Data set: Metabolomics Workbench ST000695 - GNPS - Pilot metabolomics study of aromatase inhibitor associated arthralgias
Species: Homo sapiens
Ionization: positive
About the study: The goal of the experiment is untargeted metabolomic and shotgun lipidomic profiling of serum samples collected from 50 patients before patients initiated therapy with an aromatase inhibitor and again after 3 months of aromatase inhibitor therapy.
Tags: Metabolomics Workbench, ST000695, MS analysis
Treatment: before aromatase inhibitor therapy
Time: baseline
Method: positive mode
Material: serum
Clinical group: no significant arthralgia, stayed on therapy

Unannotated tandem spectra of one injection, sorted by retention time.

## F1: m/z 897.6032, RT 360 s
184.0735: 17; 703.5732: 100; 897.6016: 19

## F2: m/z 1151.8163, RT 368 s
693.4822: 1; 706.5512: 1; 725.5324: 1; 725.5620: 7; 741.5289: 2; 751.5773: 9; 752.5911: 1; 756.5460: 6; 757.5533: 4; 759.5589: 1; 767.5366: 3; 779.5273: 1; 780.5384: 3; 782.5649: 5; 787.0538: 3; 790.5411: 2; 794.4971: 2; 804.5195: 1; 804.5495: 2; 1151.8210: 100

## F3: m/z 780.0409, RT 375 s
125.0001: 2; 184.0739: 100; 185.0777: 9; 186.0788: 3; 568.5496: 2; 596.4783: 9; 692.4935: 5; 693.5032: 3; 720.4526: 4; 720.4765: 3; 729.5917: 10; 730.5869: 7; 730.6193: 4; 732.5488: 33; 733.5513: 58; 734.5579: 56; 735.4979: 2; 735.5601: 23; 736.5455: 3; 736.5779: 6; 751.5668: 12; 752.5735: 8; 752.6060: 2; 753.5670: 5; 754.5337: 6; 758.5603: 4; 770.5735: 2; 778.0492: 2

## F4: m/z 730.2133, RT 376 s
86.0984: 1; 125.0012: 3; 184.0747: 100; 185.0772: 5; 711.5748: 2

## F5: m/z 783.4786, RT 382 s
86.0978: 3; 125.0000: 6; 184.0729: 100; 185.0756: 40; 496.3389: 2; 497.3403: 2; 781.0561: 13

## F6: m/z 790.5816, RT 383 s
184.0734: 94; 478.3223: 5; 479.3333: 6; 502.3383: 4; 503.3315: 5; 526.3245: 6; 605.5513: 15; 649.5151: 71; 662.4164: 4; 732.5515: 22; 758.5435: 5; 758.5767: 14; 782.5664: 100; 788.0467: 3

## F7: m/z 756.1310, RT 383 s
86.0978: 2; 124.9996: 2; 184.0729: 100; 185.0803: 2; 734.5540: 5; 753.1779: 2

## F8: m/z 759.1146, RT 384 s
86.0978: 4; 125.0000: 9; 166.0622: 1; 184.0727: 100; 184.9610: 1; 185.0750: 7; 496.3382: 3; 502.3264: 1; 756.1315: 5; 757.1359: 1

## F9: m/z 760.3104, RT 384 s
86.0978: 2; 124.9999: 4; 184.0730: 100; 185.0760: 26; 186.0774: 6; 757.1351: 1; 758.1343: 2

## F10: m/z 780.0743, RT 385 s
184.0734: 46; 185.0765: 5; 597.4863: 1; 721.4756: 2; 758.5682: 74; 759.5711: 100; 760.5734: 44

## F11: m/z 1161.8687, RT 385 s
184.0728: 12; 758.5645: 91; 759.5711: 35; 760.5721: 3; 780.5523: 3; 781.5499: 4; 782.5659: 100; 783.5688: 48; 784.5834: 3; 804.5616: 1; 805.5557: 2; 806.5681: 15; 807.5702: 7; 808.5839: 7

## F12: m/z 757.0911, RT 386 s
86.0954: 2; 124.9965: 3; 184.0729: 100; 185.0769: 5; 186.0776: 1; 534.5209: 2; 628.9344: 3; 754.5342: 2; 757.1007: 1

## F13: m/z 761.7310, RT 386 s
125.0004: 2; 184.0733: 100; 185.0761: 44; 186.0775: 32; 187.0805: 4; 759.1318: 5

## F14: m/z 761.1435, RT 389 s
86.0974: 2; 125.0000: 4; 184.0734: 100; 185.0764: 27; 186.0774: 12; 758.1486: 1

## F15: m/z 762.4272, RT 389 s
184.0731: 100; 185.0766: 46; 186.0777: 49; 187.0807: 11

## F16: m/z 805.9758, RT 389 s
86.0980: 1; 124.9992: 2; 184.0732: 85; 185.0762: 6; 186.0773: 1; 600.5079: 2; 621.4927: 2; 622.4873: 8; 623.5013: 2; 746.4797: 8; 747.4940: 1; 747.5721: 2; 758.5643: 8; 759.5726: 10; 760.5734: 7; 780.5493: 2; 782.5643: 10; 782.6010: 2; 783.5728: 14; 784.5795: 100; 785.5843: 97; 786.5919: 21; 786.6660: 1; 787.5878: 1

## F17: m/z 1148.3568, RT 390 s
184.0739: 9; 575.5080: 2; 597.4853: 6; 718.5969: 4; 720.5486: 8; 721.4761: 7; 721.5046: 1; 732.5604: 2; 746.5746: 16; 754.5417: 3; 756.1224: 1; 756.5670: 2; 756.6037: 2; 758.5668: 100; 759.5756: 17; 760.5812: 6; 780.5490: 97; 781.5517: 9; 782.5580: 3; 783.5529: 3; 784.5555: 2; 784.5939: 1; 785.5836: 1; 808.5864: 4; 809.6053: 2; 843.6447: 1; 954.5886: 3; 1148.3561: 10

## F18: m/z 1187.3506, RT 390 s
184.0730: 13; 758.5676: 47; 759.5711: 10; 759.6128: 2; 780.5497: 3; 781.5577: 8; 782.5650: 35; 783.5707: 16; 784.5845: 34; 784.6336: 2; 785.5779: 9; 785.6034: 2; 786.5784: 2; 804.5580: 2; 805.5559: 2; 806.5695: 15; 807.5656: 9; 808.5838: 100; 809.5819: 13; 810.5869: 4; 830.5551: 3; 830.5925: 2; 831.5766: 3; 832.5788: 13; 833.5829: 4; 834.6022: 4; 858.6001: 1; 1187.3604: 13

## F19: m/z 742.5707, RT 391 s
184.0730: 23; 313.2706: 2; 314.2748: 3; 575.5034: 3; 599.4998: 6; 600.5054: 10; 601.5118: 100; 740.1514: 2

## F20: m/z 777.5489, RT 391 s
86.0985: 1; 124.9987: 3; 184.0728: 16; 185.0811: 1; 185.2200: 1; 185.7966: 1; 419.2476: 2; 443.2531: 2; 478.2964: 1; 478.3266: 7; 496.3403: 4; 502.3264: 11; 521.2943: 1; 575.5069: 3; 637.4085: 1; 649.3997: 1; 649.4248: 7; 719.5719: 2; 737.4526: 7; 758.5688: 35; 759.5743: 1; 760.5726: 3; 761.5868: 1; 777.5402: 100

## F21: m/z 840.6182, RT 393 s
184.0733: 10; 782.5673: 100; 840.6173: 20

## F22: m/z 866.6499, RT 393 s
184.0729: 10; 808.5818: 100

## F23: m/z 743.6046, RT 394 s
184.0730: 30; 601.5173: 6; 602.5198: 74; 725.6014: 1; 743.5967: 100

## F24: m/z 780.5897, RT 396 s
184.0733: 44; 185.0771: 3; 575.5024: 2; 597.4822: 7; 721.4723: 9; 758.5675: 100; 759.5699: 80; 760.5702: 2

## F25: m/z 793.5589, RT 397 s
184.0732: 26; 185.0758: 2; 652.5336: 1; 759.5656: 1; 783.5709: 1; 784.5836: 100; 785.5870: 72; 786.5857: 2

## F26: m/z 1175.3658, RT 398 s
184.0730: 10; 731.6078: 2; 746.5699: 3; 747.5103: 1; 747.5710: 4; 758.5668: 48; 759.5717: 10; 760.5613: 2; 760.5890: 2; 766.5700: 5; 772.5768: 3; 773.5806: 2; 774.6044: 1; 780.5532: 4; 781.5650: 3; 782.5663: 20; 783.5712: 3; 784.5828: 100; 785.5849: 21; 786.5802: 4; 786.6099: 1; 798.6146: 1; 806.5649: 10; 807.5721: 7; 808.5812: 49; 809.5902: 5; 834.5900: 2; 1175.3523: 13

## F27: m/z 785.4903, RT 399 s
86.0978: 3; 125.0001: 6; 184.0728: 100; 185.0756: 41; 496.3385: 2; 497.3413: 2; 602.5206: 2; 783.0650: 16

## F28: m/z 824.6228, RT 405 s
184.0731: 19; 185.0771: 1; 766.5712: 100

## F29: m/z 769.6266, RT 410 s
124.9991: 2; 184.0728: 100; 185.0759: 20; 628.5356: 4; 760.5818: 68; 761.5853: 58; 767.1193: 5

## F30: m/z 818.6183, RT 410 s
184.0728: 24; 760.5811: 100

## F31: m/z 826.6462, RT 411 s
184.0720: 13; 768.5859: 100; 826.6380: 21

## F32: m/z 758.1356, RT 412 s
86.0967: 2; 124.9995: 3; 184.0729: 100; 185.0759: 1; 739.6110: 2; 755.2075: 1

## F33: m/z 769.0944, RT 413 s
184.0733: 32; 627.5319: 2; 760.5825: 100; 761.5853: 3

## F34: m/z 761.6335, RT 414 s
86.0976: 3; 124.9998: 7; 184.0726: 100; 184.9610: 3; 185.0754: 42; 185.8199: 2; 186.2290: 2; 187.0752: 1; 496.3372: 2; 497.3399: 3; 505.3446: 1; 578.5186: 2; 759.1432: 16

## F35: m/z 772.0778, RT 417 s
125.0012: 3; 184.0737: 100; 185.0766: 10; 186.0793: 2; 599.5019: 3; 600.5037: 2; 723.4859: 4; 724.4688: 2; 760.5469: 2; 760.5835: 25; 761.5861: 17; 766.5660: 3; 769.1362: 3; 772.0667: 8

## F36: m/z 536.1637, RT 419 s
73.0458: 2; 147.0639: 7; 149.0463: 5; 207.0303: 3; 221.0857: 9; 223.0647: 3; 239.0907: 1; 265.0143: 2; 265.0232: 1; 280.1582: 2; 281.0497: 76; 299.0601: 14; 311.3160: 1; 326.9681: 13; 326.9922: 2; 341.0192: 11; 344.9729: 1; 359.0326: 3; 415.0346: 20; 503.1044: 40; 519.1368: 30; 534.4440: 1; 536.1670: 100

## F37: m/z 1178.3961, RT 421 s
184.0730: 11; 748.5725: 2; 758.5655: 2; 759.5673: 1; 760.5793: 88; 761.5912: 5; 782.5659: 3; 783.6361: 1; 784.5884: 4; 786.5959: 100; 787.6036: 11; 788.6044: 2; 788.6254: 1; 808.5744: 3; 809.5830: 4; 810.5964: 99; 811.6073: 9; 812.6035: 1; 835.6015: 2

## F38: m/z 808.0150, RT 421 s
184.0732: 53; 185.0758: 5; 786.5990: 88; 787.6028: 100; 788.6031: 29

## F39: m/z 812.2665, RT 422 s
86.0971: 2; 124.9993: 3; 184.0730: 100; 185.0757: 16; 186.0774: 2; 808.9965: 1

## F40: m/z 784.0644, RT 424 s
86.0970: 1; 124.9994: 2; 184.0733: 100; 185.0767: 4; 760.5833: 2; 761.5862: 5; 762.5906: 6; 763.5927: 3; 764.6007: 2; 765.6198: 2; 782.5620: 1

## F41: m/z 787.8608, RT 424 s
86.0979: 4; 125.0002: 9; 184.0730: 100; 184.8495: 2; 184.9620: 6; 185.0757: 39; 503.3315: 2; 524.3676: 3; 525.3737: 4; 604.5363: 2; 785.0767: 21

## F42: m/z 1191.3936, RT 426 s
184.0734: 6; 760.5837: 2; 786.5992: 100; 787.6035: 12; 788.6033: 2; 808.5797: 7; 809.5831: 6; 810.5981: 49; 811.5969: 4; 836.6130: 2; 1191.3855: 7

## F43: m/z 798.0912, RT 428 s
86.0969: 2; 124.9990: 3; 146.9809: 2; 184.0731: 100; 185.0764: 6; 502.3248: 3; 603.5323: 3; 604.5355: 2; 625.5146: 10; 626.5229: 6; 749.5070: 12; 750.5082: 9; 768.5820: 2; 779.6448: 1; 786.5969: 84; 787.6024: 64; 788.6024: 3; 789.6011: 3; 790.6135: 2; 792.5829: 2; 798.0881: 17

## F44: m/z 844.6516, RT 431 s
184.0730: 11; 786.5978: 100; 844.6507: 16

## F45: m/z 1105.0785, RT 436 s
264.2687: 12; 265.2724: 5; 516.5124: 7; 517.5231: 4; 534.5239: 100; 535.1567: 1; 535.5266: 96; 535.5900: 1; 538.7164: 2; 552.5339: 44; 553.5397: 42; 787.6026: 1; 810.5904: 3; 812.6037: 3; 813.6166: 3; 815.6354: 2; 834.6144: 2; 1105.0654: 48

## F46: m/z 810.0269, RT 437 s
86.0977: 1; 124.9992: 2; 146.9820: 1; 184.0733: 100; 185.0744: 3; 604.5352: 2; 626.5202: 5; 750.5061: 8; 786.5973: 6; 787.5976: 17; 788.6022: 15; 789.6078: 8; 790.6033: 2; 807.0275: 2; 807.1006: 1

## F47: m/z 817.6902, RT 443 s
184.0729: 35; 185.0787: 1; 186.0803: 1; 465.3456: 3; 634.5201: 2; 757.1863: 1; 758.5063: 5; 758.5902: 1; 759.6293: 100; 799.6522: 2

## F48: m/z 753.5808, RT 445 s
203.1789: 5; 204.1839: 3; 269.2266: 3; 270.2310: 3; 294.3169: 5; 295.3190: 3; 307.3005: 5; 308.3041: 4; 361.2734: 96; 362.2770: 100; 392.2922: 66; 393.2957: 58; 466.3302: 2; 467.3318: 3; 484.2800: 7; 485.2857: 11; 579.5302: 6; 611.5408: 6; 612.5414: 70; 735.5482: 10; 751.1516: 3

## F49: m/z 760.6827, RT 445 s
86.0977: 1; 125.0003: 3; 184.0736: 100; 185.0766: 19; 742.6281: 6; 758.1847: 3

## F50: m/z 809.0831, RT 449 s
184.0730: 71; 624.5591: 3; 624.5897: 3; 625.5108: 5; 625.5701: 24; 748.5423: 2; 749.5051: 5; 749.5618: 38; 762.5966: 19; 784.5764: 2; 786.6021: 4; 787.5922: 2; 788.6115: 100; 789.6179: 18; 789.6584: 3; 790.6169: 3; 794.6471: 2; 796.6188: 5

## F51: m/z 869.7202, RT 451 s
184.0732: 17; 811.5958: 7; 811.6644: 100; 869.7177: 16
